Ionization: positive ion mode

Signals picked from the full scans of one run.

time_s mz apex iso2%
980 596.256 5.5e1 -
980 666.316 5.4e1 -
980 925.657 2.7e1 -
980 746.283 4.0e1 -
981 837.590 3.1e1 -
982 567.436 7.2e1 -
982 557.416 3.6e1 -
982 780.549 3.0e1 -
982 736.500 2.9e1 -
982 939.492 2.6e1 -
982 501.354 8.8e1 -
982 832.635 7.1e1 -
982 307.222 6.4e1 -
982 934.536 6.3e1 -
982 1017.456 5.5e1 -
982 859.423 4.7e1 -
982 894.503 4.1e1 -
982 954.597 3.9e1 -
982 650.268 3.8e1 -
982 756.546 3.2e1 -
982 190.956 3.0e1 -
982 1016.464 2.9e1 -
983 541.383 8.9e1 -
983 335.255 8.9e1 -
983 865.451 7.7e1 -
983 854.478 5.5e1 -
983 861.484 5.4e1 -
983 826.423 4.2e1 -
983 882.455 3.6e1 -
983 881.430 3.4e1 -
983 921.470 3.2e1 -
983 170.095 2.7e1 -
983 519.382 2.3e1 -
983 860.493 1.1e2 -
983 820.465 8.3e1 -
983 461.321 7.4e1 -
983 413.364 3.8e1 -
983 841.416 3.5e1 -
983 730.499 3.1e1 -
984 906.497 4.8e1 -
984 754.514 3.6e1 -
984 433.326 3.0e1 -
984 825.418 6.4e1 -
984 789.610 4.3e1 -
984 866.473 3.4e1 -
984 862.494 2.4e1 -
985 412.342 2.8e1 -
985 102.073 5.7e1 -
985 793.562 3.3e1 -
986 765.511 2.6e1 -
986 171.149 2.5e1 -
987 744.581 8.6e1 -
987 295.261 5.8e1 -
987 229.136 3.0e1 -
987 105.955 2.6e1 -
988 102.077 6.9e1 -
988 705.509 3.4e1 -
988 640.271 4.4e1 -
988 808.551 3.0e1 -
989 700.557 8.8e1 15
989 144.982 6.8e1 -
989 673.290 2.6e1 -
990 623.277 2.7e1 -
990 656.526 8.6e1 -
990 381.327 4.2e1 -
991 579.261 5.0e1 -
991 580.246 2.7e1 -
991 578.250 3.7e1 -
992 170.093 3.0e1 -
992 633.418 2.3e1 -
992 612.501 8.1e1 -
992 617.448 2.9e1 -
993 585.433 2.4e1 -
994 568.477 6.7e1 -
994 144.980 5.4e1 -
994 613.495 3.4e1 -
994 762.513 2.6e1 -
994 346.249 9.5e1 -
994 142.097 5.6e1 -
995 445.311 7.1e1 -
995 437.145 5.7e1 -
995 181.124 2.3e1 -
996 445.305 5.7e1 -
996 182.191 2.6e1 -
996 435.145 6.3e1 -
996 524.455 4.2e1 -
996 485.382 3.6e1 -
997 177.053 3.1e1 -
997 347.241 3.0e1 -
997 480.422 2.8e1 -
997 111.018 2.9e1 -
997 182.187 2.8e1 -
997 528.415 2.4e1 -
999 751.513 3.3e1 -
999 885.552 2.4e1 -
1000 571.433 5.1e1 -
1000 572.439 3.2e1 -
1000 261.145 3.0e1 -
1000 701.575 2.2e1 -
1001 167.032 8.6e1 -
